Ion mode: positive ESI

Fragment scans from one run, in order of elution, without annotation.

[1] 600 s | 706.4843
S, > 50 %: 706.4821
W, ≤ 15 %: 704.4991,704.8309,99.0795,117.0904,267.1762,505.3336,108.0861,467.3134,438.2855,447.2903,175.1337,233.1749,679.4582,325.2229,215.1465,331.2207,306.2048

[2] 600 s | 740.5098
S, > 50 %: 740.5042
M, 15–50 %: 736.8367,736.4939,721.1574
W, ≤ 15 %: 739.0038,737.1743,737.5114,99.0806,720.8177,736.1764,686.8022,273.1897,687.1312,738.5032,687.4658,117.0927,736.9969,389.2453

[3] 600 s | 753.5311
S, > 50 %: 750.5115,750.1707,750.8433
M, 15–50 %: 751.1747,753.5303,749.4848,749.8403
W, ≤ 15 %: 751.5165,447.2850,735.5042,467.3033,117.0918,751.8450,735.8269,737.4955,751.3293,339.8996,273.1998

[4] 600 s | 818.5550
S, > 50 %: 818.5545
M, 15–50 %: 814.5552
W, ≤ 15 %: 815.2029,815.5812,721.1521,706.4821,814.2048,814.8906,117.0900,769.5237,816.9009,816.5571,679.4610,765.1849,799.2169,253.1681,764.5211,337.1373

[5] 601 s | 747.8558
S, > 50 %: 745.1691,744.8309,745.5019
M, 15–50 %: 101.0956,117.0914,598.3927,744.1785,447.2916,482.3359,745.8376,157.1211,81.0302,460.2987,431.2942,744.4984,453.2932,721.5009,679.4406

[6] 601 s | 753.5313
S, > 50 %: 750.1731,750.5131,750.8428
M, 15–50 %: 751.1738,749.8412,753.5267
W, ≤ 15 %: 751.5023,453.2946,115.0733,737.5051,117.0908,447.2957,467.8049,751.4160,679.4583,301.2052,505.3212,482.3202

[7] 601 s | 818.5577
S, > 50 %: 818.5548
M, 15–50 %: 814.5542,814.8898
W, ≤ 15 %: 816.5732,814.2092,706.4811,816.9010,815.5483,467.8082,706.8235,99.0804,769.8531,730.1865,815.2094,233.1755,799.5500,720.8463,186.1228

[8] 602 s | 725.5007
S, > 50 %: 685.4324,721.8287
M, 15–50 %: 686.4392,721.4877,722.1608
W, ≤ 15 %: 725.4918,687.4429,663.4556,722.4877,722.2250,664.4615,495.2680,439.2021,551.3230,721.1594,607.3884,706.1519,706.4877

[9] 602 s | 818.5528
S, > 50 %: 818.5523
M, 15–50 %: 814.5512
W, ≤ 15 %: 816.5590,814.2281,87.0440,706.1501,770.1786,816.9699,798.8896,769.8503,706.4772,403.2668,351.2366,629.4228,760.5717,740.4836,233.1801,405.2462

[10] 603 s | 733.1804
S, > 50 %: 730.8232,730.4938,117.0927,729.4844,731.1560
M, 15–50 %: 408.2658,688.4373,467.3120,186.1216,99.0795,101.0958,437.2812,409.2642,730.1431,215.1657,389.2380,325.2183,447.2905

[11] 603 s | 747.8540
S, > 50 %: 744.8298,745.8350,460.2910,745.5030,496.3221
M, 15–50 %: 81.0344,305.8715,247.8267,101.0950,438.2886,540.8641,746.1621,99.0799,744.5062,409.2580,583.3899,745.1721,117.0891

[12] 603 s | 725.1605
S, > 50 %: 685.4362,721.4935,721.8251
M, 15–50 %: 721.1588,686.4398,722.1631,725.1611
W, ≤ 15 %: 663.4553,687.4449,439.2026,607.3943,706.4850,495.2712,664.4540,551.3361,722.4969,706.8188,383.1393

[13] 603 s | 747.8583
S, > 50 %: 745.5066,117.0905,745.1514,175.1346,402.2633,744.5005,721.4949
M, 15–50 %: 525.3491,437.2801,706.1451,746.1597,247.8289,424.2745,496.3260,525.8472,627.4247,663.4524,511.3357

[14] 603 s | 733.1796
S, > 50 %: 730.4875,730.8237,730.1581
M, 15–50 %: 731.1583,175.1339,447.2984,467.3064,117.0918,496.8313,547.3663,688.4457,244.1642,489.3116,679.4772,731.4924,215.1383,518.3384,295.2034

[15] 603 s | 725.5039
S, > 50 %: 685.4354
M, 15–50 %: 721.8265,686.4411,725.4969,722.1618,721.4920
W, ≤ 15 %: 687.4410,663.4551,722.4933,706.4874,439.2055,664.4587,551.3312,706.1468,495.2618,721.1588,607.4045

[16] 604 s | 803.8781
S, > 50 %: 803.8821
M, 15–50 %: 799.8725
W, ≤ 15 %: 799.5416,800.2094,706.1494,800.0682,802.2195,801.8754,460.2974,749.5008,706.4643,115.0741,784.8741,721.5152,755.5082,800.5504,706.8218,750.1846

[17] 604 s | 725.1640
S, > 50 %: 685.4368,721.4943,721.8278
M, 15–50 %: 721.1602,686.4384,725.1568,722.1613,663.4530
W, ≤ 15 %: 664.4545,706.4808,722.4925,687.4429,495.2664,551.3334,720.8194,723.5082,706.8191,607.3905

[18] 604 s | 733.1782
S, > 50 %: 730.1691,730.8239,731.1542,730.4817,731.5074
M, 15–50 %: 233.1794,186.1232,729.8124,706.4838,431.2862,706.8109,117.0885,99.0809,496.3272,175.1321,679.4619,563.3806,518.8505

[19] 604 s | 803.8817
S, > 50 %: 803.8795
M, 15–50 %: 799.8693
W, ≤ 15 %: 800.2059,799.5404,117.0899,802.2390,800.5438,755.1927,800.6436,784.5372,784.8823,784.1969,685.4369,138.1043,795.5524,584.1809,739.4951,750.1500

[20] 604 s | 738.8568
S, > 50 %: 735.5040,736.1707,735.8352
M, 15–50 %: 736.5003,117.0894,738.8523
W, ≤ 15 %: 735.1447,685.4373,736.8364,737.1729,233.1741,723.4967,721.4882,706.1567,621.4113,721.1481,528.3430,563.3745

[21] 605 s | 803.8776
S, > 50 %: 803.8790
M, 15–50 %: 799.8824
W, ≤ 15 %: 799.5445,802.0347,801.8851,802.2063,800.2021,754.8470,784.8582,740.5181,117.0890,620.4251,800.4649,800.5412,696.4564,800.0765,706.1437,79.0671

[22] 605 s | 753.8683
S, > 50 %: 750.5036,750.1724,750.8438
M, 15–50 %: 749.8399,621.4168,175.1327,482.3226,753.8616,723.4844,117.0896,706.4803,706.1562,505.3434,598.3923,748.8936,627.4105,108.0851,735.5064

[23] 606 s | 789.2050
S, > 50 %: 789.2020
M, 15–50 %: 785.1974,124.0875,784.8650,785.5363
W, ≤ 15 %: 787.2083,787.5583,786.2045,785.8701,740.1567,787.0213,787.5101,166.1318,786.5573,740.4977,787.2787,706.1378,755.5195

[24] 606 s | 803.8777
S, > 50 %: 803.8812
W, ≤ 15 %: 799.8850,784.2001,802.2143,799.5471,157.0979,750.8475,784.5303,801.8979,758.0447,99.0818,740.1707,437.9536,680.4562,750.4789,711.4739,800.2148,307.7071

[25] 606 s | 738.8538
S, > 50 %: 735.4955,735.8372,736.1735
M, 15–50 %: 736.5046,175.1334,738.8523,736.7332,81.0320,736.8447
W, ≤ 15 %: 496.3300,117.0919,99.0792,291.2174,706.4926,679.4589,736.4551,215.1426,298.8791

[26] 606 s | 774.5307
S, > 50 %: 770.5257
M, 15–50 %: 770.8591,774.5278,770.1830,771.1910,755.5168
W, ≤ 15 %: 720.8231,721.1516,754.8364,721.4883,755.1766,755.8513,117.0891,771.5117,721.8950,771.8419,772.2006,277.1769

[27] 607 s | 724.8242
S, > 50 %: 721.1580,721.4934,685.4356
M, 15–50 %: 724.8242,721.8252,720.8232,686.4368,722.1636
W, ≤ 15 %: 663.4532,722.4902,664.4595,706.4831,706.1444,706.8198,551.3280,665.4496,687.4415,117.0917

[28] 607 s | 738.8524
S, > 50 %: 735.8349,735.5016,736.1699
M, 15–50 %: 736.4998,736.8488,738.8463,286.8578,99.0815,117.0960,298.8781,325.2115,679.4630
W, ≤ 15 %: 736.9847,505.3384,108.0871,175.1307,496.3230,350.7214

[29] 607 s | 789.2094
S, > 50 %: 789.2066
M, 15–50 %: 785.5283,785.2021,124.0876,784.8745
W, ≤ 15 %: 785.8653,735.4935,787.5281,125.0850,769.5285,735.8340,101.0962,787.2667,770.2167,117.0897,157.1212,740.1677,706.4678

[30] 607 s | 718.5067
S, > 50 %: 715.8151,716.1536,715.4763
M, 15–50 %: 117.0919,438.2854,495.2653,716.4925,247.8297,714.9677,286.8601,621.4063,525.3472,663.4456,439.2030,87.0451,157.1036,438.7853,715.9728

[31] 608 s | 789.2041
S, > 50 %: 789.2036
M, 15–50 %: 785.2014
W, ≤ 15 %: 784.8556,785.5332,124.0888,787.5479,787.2258,769.5271,786.5311,125.0853,784.0223,770.1922,706.4767,707.1597,649.4340,769.8602,740.5074,253.1754

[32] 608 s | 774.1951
S, > 50 %: 770.1940,770.5269,774.1973
M, 15–50 %: 770.8633,769.8560
W, ≤ 15 %: 721.1662,771.5361,772.5452,755.1862,771.0556,771.1782,771.2076,721.4771,772.5005,755.5029,511.3201,755.8544,770.4673

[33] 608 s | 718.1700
S, > 50 %: 716.1479
M, 15–50 %: 715.4742,117.0887,715.8145,716.4952,445.2725,583.8922,371.2346,306.2062,438.2911
W, ≤ 15 %: 389.2543,115.0757,267.1729,437.2833,621.4250,496.3280,524.8499,553.3632

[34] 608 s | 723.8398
S, > 50 %: 721.1581,720.8246,721.4907
M, 15–50 %: 685.4335,721.8286,722.1655
W, ≤ 15 %: 686.4435,175.1327,687.4499,706.4888,607.3840,721.9776,99.0771,663.4511,157.1221,447.2961,721.2522,505.3320

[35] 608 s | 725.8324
S, > 50 %: 725.8322
M, 15–50 %: 685.4362
W, ≤ 15 %: 686.4409,722.4923,722.1624,724.2453,99.0812,706.4876,721.8249,108.0842,117.0890,723.4928,706.8114,663.4518,175.1346,706.1476,101.0954,724.1874

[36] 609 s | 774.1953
S, > 50 %: 770.1935,770.5251,774.1895
M, 15–50 %: 769.8546,770.8560
W, ≤ 15 %: 754.8494,771.1957,755.1709,771.8630,755.8573,720.8232,721.4839,771.5319,771.0419,682.3945,755.5144,467.2991,445.2731

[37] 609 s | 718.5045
S, > 50 %: 716.1542,715.8159
M, 15–50 %: 716.8138,716.4857,715.4780,117.0905,718.5026,244.1665,81.0304,438.7873,157.1246,466.3091,525.3535,247.8304,583.3981,99.0804,380.2478,524.3406

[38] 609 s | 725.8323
S, > 50 %: 725.8308
W, ≤ 15 %: 685.4394,686.4358,724.1752,722.1622,706.4844,723.8463,724.2380,723.9905,721.8316,175.1331,722.4957,706.1579,723.5146,447.2941,115.0746,505.3281,722.2280

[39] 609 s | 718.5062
S, > 50 %: 715.4818,716.1528,715.8139
M, 15–50 %: 716.4860,117.0934,215.1431,466.2962,438.2836,497.3345,186.1243,286.8524,679.4579,380.2408,115.0766,467.8067,325.2198,525.3505,227.8100

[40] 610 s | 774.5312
S, > 50 %: 774.5300,770.5245
M, 15–50 %: 770.8525,754.8440
W, ≤ 15 %: 771.2013,772.5454,755.5076,755.1866,771.5259,721.1552,770.2004,721.4908,725.5068,756.1650,679.4634,767.3724,721.8304,720.8317

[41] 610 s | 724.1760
S, > 50 %: 721.1584,720.8233,721.4951
M, 15–50 %: 685.4327,721.8275,686.4423
W, ≤ 15 %: 706.1445,706.4842,722.2283,722.1643,157.1216,389.2526,244.1672,380.2504,117.0917,706.8137,679.4609,724.1818

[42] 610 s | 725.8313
S, > 50 %: 725.8318
W, ≤ 15 %: 685.4340,724.2476,724.1735,706.1559,686.4398,722.4955,706.8201,723.5026,724.0027,247.8292,723.8424,722.9818,117.0911,722.1552,344.9049,706.4772,582.3832

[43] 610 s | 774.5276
S, > 50 %: 774.5294
M, 15–50 %: 770.5279,770.8594,770.1987,771.1870
W, ≤ 15 %: 771.5302,754.8412,772.8733,772.5336,721.4937,721.1632,726.1649,359.2390,186.1277,725.5036,755.5266,771.2873,737.5078

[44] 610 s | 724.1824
S, > 50 %: 721.1587,721.4914,720.8267
M, 15–50 %: 721.8266,685.4338,722.1619,706.1397,447.2904
W, ≤ 15 %: 686.4583,117.0920,721.9819,157.1210,706.4819,273.1864,706.8086,175.1377,505.3283,720.9902

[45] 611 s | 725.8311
S, > 50 %: 725.8314
W, ≤ 15 %: 724.1752,685.4377,724.2455,686.4349,706.4818,706.1548,706.8226,724.0071,723.4958,722.1663,244.1643,108.0864,99.0802,409.2676,563.3759,723.8472,115.0752

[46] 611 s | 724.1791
S, > 50 %: 721.1603,721.4930,720.8232
M, 15–50 %: 721.8254,685.4382
W, ≤ 15 %: 722.1508,686.4408,175.1293,722.4857,724.1799,706.8301,438.2868,679.4605,563.3794,291.2146,706.1478,244.1724,248.1596

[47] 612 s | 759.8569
S, > 50 %: 755.8480,759.8494,756.1828
M, 15–50 %: 756.5212,755.5109,706.4863,740.5048,186.1233,758.0125,706.8157,740.8397
W, ≤ 15 %: 740.1711,741.1871,117.0914,331.2115,756.8432,706.1425,707.4877

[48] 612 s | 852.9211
S, > 50 %: 852.9088,803.8798
M, 15–50 %: 740.8438,803.5585,804.5507,849.5800,228.1628,850.9327,729.4906,774.1961,409.7685,848.2394,850.5541,246.1465,117.0878,851.0974,313.2072,175.1320

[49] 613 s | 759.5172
S, > 50 %: 755.5161,755.8517,759.5185
M, 15–50 %: 756.1795,706.1475,740.1708,755.1799,706.8210
W, ≤ 15 %: 740.4982,706.4733,756.5284,741.1698,740.8454,757.5303,447.3004,756.0486,754.8336,755.5943

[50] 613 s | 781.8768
S, > 50 %: 725.8311,725.4929,726.1621,779.1796
M, 15–50 %: 779.8530,755.5271,726.4968,779.5280,778.1871,453.3153,740.8447,740.5032,726.8262,753.5104,778.5488,740.1628,755.1772,115.0722

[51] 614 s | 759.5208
S, > 50 %: 759.5190,755.5154,755.8522
M, 15–50 %: 756.1829,755.1818,740.4991
W, ≤ 15 %: 756.5344,706.1437,757.5171,706.4813,740.1701,756.8575,117.0873,755.6142,756.0406,741.1862,740.8354,707.1530

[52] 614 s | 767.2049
S, > 50 %: 764.8551,764.1725,765.1771,740.8384,737.5046,741.1716,215.1459,765.5042
M, 15–50 %: 765.2651,505.3397,371.2403,438.2938,467.3218,764.5164,101.0752,375.2399,308.6957,389.2432

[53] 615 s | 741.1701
S, > 50 %: 741.1761
W, ≤ 15 %: 738.8512,738.5111,739.5011,739.0139,739.1901,739.2582,117.0913,738.7571,431.2842,612.4120,157.1154,247.8275,244.1766,487.3241,186.1254,467.3142,611.4193

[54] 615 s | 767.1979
S, > 50 %: 764.5059,764.1664,175.1344,740.5120,764.8543,389.2648
M, 15–50 %: 740.8395,763.5313,569.8775,395.2446,117.0901,301.1977,424.2778,448.2930,726.1449,247.8340,115.0782,511.3393

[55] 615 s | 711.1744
S, > 50 %: 707.4780,709.4875
M, 15–50 %: 707.1406,175.1339,233.1727,186.1236,81.0322,215.1631,621.4092,563.3714,707.8269,291.2179,667.4453,706.4992,505.3291,435.2862,206.1437,374.2151

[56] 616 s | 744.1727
S, > 50 %: 740.5073,740.8397
M, 15–50 %: 741.1769,740.1731,741.5134
W, ≤ 15 %: 741.8500,744.1708,725.4932,740.6899,725.8244

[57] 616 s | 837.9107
S, > 50 %: 837.9004
M, 15–50 %: 833.5598,833.9119,173.0820,834.2426,834.5801
W, ≤ 15 %: 836.2310,822.2057,833.6196,835.5429,834.9276,789.5461,823.5366,620.4242,213.1091,782.5399,697.4624,834.1497

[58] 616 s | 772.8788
S, > 50 %: 769.8553,769.5176,770.1913
M, 15–50 %: 770.5251,769.1868,768.8531,726.1729,612.4189
W, ≤ 15 %: 101.0956,431.7864,754.8508,770.8531,769.6335,117.0929,770.5823,219.1584,438.2772,554.8768

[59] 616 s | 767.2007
S, > 50 %: 740.8419,764.1788,764.8492,764.5081
M, 15–50 %: 765.1797,740.5060,765.5423,510.3345,765.5122,433.2797,325.2190,340.2435,525.8539,763.4968,467.3218,518.8434,101.0710,361.2146

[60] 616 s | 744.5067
S, > 50 %: 740.8414,740.5046,741.1755
M, 15–50 %: 741.5052
W, ≤ 15 %: 744.5084,741.8438,725.4953,740.1697

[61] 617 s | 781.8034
S, > 50 %: 725.4945,726.1710,779.1823
M, 15–50 %: 725.8390,726.4984,778.8557,779.5148,417.2628,778.2034,760.1917,504.8303,740.8349,157.1227,759.8769,505.3367,727.1790
W, ≤ 15 %: 759.5037,117.0904

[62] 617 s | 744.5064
S, > 50 %: 740.8399,740.5078,741.1742
M, 15–50 %: 741.5102
W, ≤ 15 %: 744.5102,725.4957,725.8321,741.8414,726.1638,740.1724

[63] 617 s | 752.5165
S, > 50 %: 749.8359,750.1689,749.5052
M, 15–50 %: 750.4924,726.1538,726.5046,725.8250,749.2253,313.1916,750.3973,750.8769,725.4866,496.3353,554.3748,677.4451,342.2177,749.9930,750.7347

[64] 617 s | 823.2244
S, > 50 %: 823.2244,819.2175
M, 15–50 %: 818.8843,821.2125,821.5830,819.5527
W, ≤ 15 %: 820.5525,820.2624,774.8625,157.1217,819.9027,803.5320,821.2866,803.8640,801.1744,620.4164,324.8769,475.8360

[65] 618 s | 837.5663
S, > 50 %: 837.5685,833.5591
M, 15–50 %: 833.2286,834.2492,725.8420,833.8845
W, ≤ 15 %: 766.9920,432.2794,726.5037,152.0864,233.1750,137.0581,678.4523,804.2242,81.0276,834.5746,834.9011,759.8652

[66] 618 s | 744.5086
S, > 50 %: 740.8401,740.5065,741.1756
M, 15–50 %: 741.5082,744.5014
W, ≤ 15 %: 741.8348,725.5016,742.1750,725.8340,740.1663,726.5034

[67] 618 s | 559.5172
S, > 50 %: 559.5236
W, ≤ 15 %: 246.0792,557.2381,235.0971,387.0361,504.0368,127.0394,231.9843,291.8893,546.1657,235.1326,275.8813,401.2492,422.0933,261.1310,297.1482,384.9487,417.0601

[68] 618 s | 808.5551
S, > 50 %: 804.5493,808.5530,804.2213,804.8823
M, 15–50 %: 789.2062,805.2092,755.5068,788.8673,805.5553
W, ≤ 15 %: 806.4969,806.5807,725.4915,789.5463,805.0371,379.2634,285.1291,803.8746,806.2188

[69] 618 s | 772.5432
S, > 50 %: 769.5174,769.1862
M, 15–50 %: 768.8544,770.1919,770.5307,769.8584,175.1278,772.5412,725.8273,438.2980,447.2883,424.2710
W, ≤ 15 %: 460.3011,487.3199,115.0761,549.3548,767.2071,228.8239

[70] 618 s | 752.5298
S, > 50 %: 725.8342,749.5023,749.8266,726.5052,725.4990,750.1783
M, 15–50 %: 409.2667,726.1642,749.0411,750.5101,576.3790,117.0913,437.2741,157.1188,244.1706,331.2078,748.8563,186.1216

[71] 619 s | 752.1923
S, > 50 %: 749.5013,750.1798,725.8294,726.1646,725.4919
M, 15–50 %: 749.8297,737.4999,749.1750,438.2856,447.3006,99.0803,489.8293,115.0745,749.0387,247.8326,301.2045,399.2513,215.1616

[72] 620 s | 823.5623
S, > 50 %: 823.5687
M, 15–50 %: 774.1913,821.5771,819.5607
W, ≤ 15 %: 725.4919,821.2347,725.8253,819.8856,108.0858,818.8918,821.9048,117.0897,819.2399,774.5216,820.5950,329.1913,810.3872,735.7339

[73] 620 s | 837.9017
S, > 50 %: 837.9008
W, ≤ 15 %: 725.4952,836.2251,836.2506,833.5831,835.5593,833.9047,788.8668,835.9211,778.8525,783.8214,835.0759,803.5433,377.2466,740.5052,380.2496,795.5357,818.5555

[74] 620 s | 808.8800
S, > 50 %: 808.8898
M, 15–50 %: 804.8773,805.2335,806.5716,804.5613,806.8960,759.8490,805.5518,789.2057,789.5210,805.6108,504.3249,416.2604
W, ≤ 15 %: 772.0184,755.1805,769.6576,759.4734,793.2753
